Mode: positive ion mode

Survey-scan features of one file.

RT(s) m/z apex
251 788.297 3.8e4
251 660.241 9.1e4
251 652.902 9.1e4
251 575.639 8.4e4
251 568.783 8.3e4
251 568.931 7.7e4
251 575.081 7.6e4
251 569.493 7.1e4
251 788.885 7.0e4
251 666.919 6.1e4
251 661.574 5.9e4
251 797.690 5.8e4
251 789.084 5.6e4
251 562.208 5.5e4
251 788.097 5.4e4
251 566.205 5.3e4
251 569.634 5.3e4
251 575.217 5.2e4
251 575.492 5.2e4
251 567.934 5.0e4
251 568.497 4.9e4
251 566.918 4.8e4
251 668.410 4.8e4
251 568.084 4.7e4
251 572.498 4.6e4
251 574.235 4.5e4
251 789.281 4.4e4
251 570.205 4.3e4
251 798.091 3.8e4
251 658.573 3.6e4
251 658.378 3.2e4
252 575.786 9.0e4
252 574.935 9.0e4
252 667.578 8.4e4
252 674.255 7.0e4
252 568.639 6.9e4
252 572.638 6.7e4
252 582.068 6.6e4
252 675.913 6.4e4
252 574.786 6.3e4
252 582.635 6.3e4
252 578.937 5.7e4
252 797.887 5.7e4
252 678.918 5.2e4
252 576.483 5.1e4
252 675.594 5.0e4
252 576.629 5.0e4
252 572.784 4.8e4
252 672.239 4.7e4
252 676.739 4.7e4
252 580.938 4.7e4
252 669.236 4.6e4
252 581.642 4.4e4
252 580.794 4.4e4
252 796.698 4.2e4
252 665.728 4.1e4
252 578.086 4.1e4
252 579.483 3.8e4
252 673.091 3.7e4
252 669.090 3.3e4
252 584.782 3.3e4
252 806.893 2.9e4
252 805.902 2.8e4
252 798.880 2.7e4
252 584.481 2.6e4
252 683.244 9.2e4
252 587.650 8.6e4
252 682.257 8.1e4
252 587.797 7.9e4
252 581.929 7.7e4
252 578.784 7.3e4
252 588.223 7.2e4
252 581.791 6.9e4
252 676.095 6.8e4
252 681.766 6.5e4
252 582.789 6.1e4
252 582.215 5.4e4
252 588.502 5.4e4
252 584.937 5.0e4
252 586.798 4.9e4
252 581.504 4.8e4
252 679.747 4.8e4
252 683.588 4.7e4
252 576.355 4.5e4
252 674.095 4.0e4
252 580.657 4.0e4
252 673.238 4.0e4
252 679.099 3.9e4
252 589.069 3.9e4
252 805.501 3.8e4
252 664.904 3.7e4
252 815.299 3.7e4
252 576.070 3.6e4
252 806.494 3.5e4
252 590.643 3.3e4
252 815.501 3.3e4
252 598.342 3.0e4
252 687.249 3.0e4
252 589.486 2.9e4
252 587.510 9.0e4
252 689.758 8.8e4
252 697.269 8.2e4
252 594.505 7.5e4
252 681.597 7.2e4
252 581.366 6.6e4
252 594.795 6.6e4
252 593.656 6.3e4
252 689.104 6.3e4
252 588.930 5.9e4
252 586.945 5.7e4
252 585.786 5.6e4
252 581.084 5.6e4
252 585.221 4.9e4
252 587.092 4.6e4
252 591.503 4.6e4
252 686.102 4.2e4
252 700.934 4.2e4
252 595.215 4.2e4
252 681.931 3.9e4
252 805.705 3.8e4
252 591.793 3.6e4
252 824.302 3.5e4
252 696.931 3.5e4
252 824.103 3.5e4
252 814.507 3.5e4
252 593.395 3.4e4
252 600.517 3.2e4
252 693.605 3.2e4
252 597.100 3.0e4
252 824.499 2.9e4
252 589.635 2.9e4
252 690.425 2.6e4
253 600.096 8.7e4
253 600.797 8.5e4
253 600.231 8.2e4
253 689.924 7.9e4
253 600.942 7.4e4
253 606.377 6.5e4
253 606.520 6.3e4
253 606.661 6.1e4
253 600.374 5.8e4
253 594.096 5.8e4
253 607.085 5.7e4
253 600.657 5.6e4
253 588.794 5.5e4
253 688.934 5.5e4
253 599.946 5.5e4
253 588.078 5.4e4
253 597.792 5.3e4
253 696.437 5.1e4
253 593.245 5.1e4
253 599.523 5.0e4
253 697.429 4.9e4
253 593.098 4.8e4
253 601.645 4.7e4
253 606.942 4.7e4
253 703.615 4.7e4
253 697.922 4.6e4
253 604.651 4.5e4
253 601.080 4.4e4
253 703.774 4.4e4
253 605.956 4.1e4
253 596.951 4.1e4
253 598.493 3.8e4
253 592.948 3.7e4
253 606.237 3.6e4
253 597.950 3.3e4
253 591.093 3.1e4
253 698.753 2.9e4
253 841.715 2.8e4
253 833.105 2.8e4
253 603.644 2.7e4
253 604.495 2.6e4
253 596.793 2.6e4
253 701.757 2.4e4
253 607.497 2.3e4
253 593.797 9.0e4
253 612.811 6.5e4
253 704.600 5.3e4
253 613.519 5.1e4
253 704.434 4.9e4
253 607.225 4.5e4
253 711.768 4.4e4
253 607.374 4.3e4
253 605.671 4.0e4
253 705.265 3.8e4
253 611.959 3.8e4
253 601.496 3.7e4
253 696.269 3.6e4
253 607.650 3.6e4
253 612.257 3.4e4
253 604.100 3.2e4
253 612.528 3.2e4
253 705.432 3.0e4
253 606.107 2.9e4
253 841.912 2.7e4
253 610.797 2.4e4
253 700.760 2.4e4
253 712.272 2.4e4
253 609.953 2.4e4
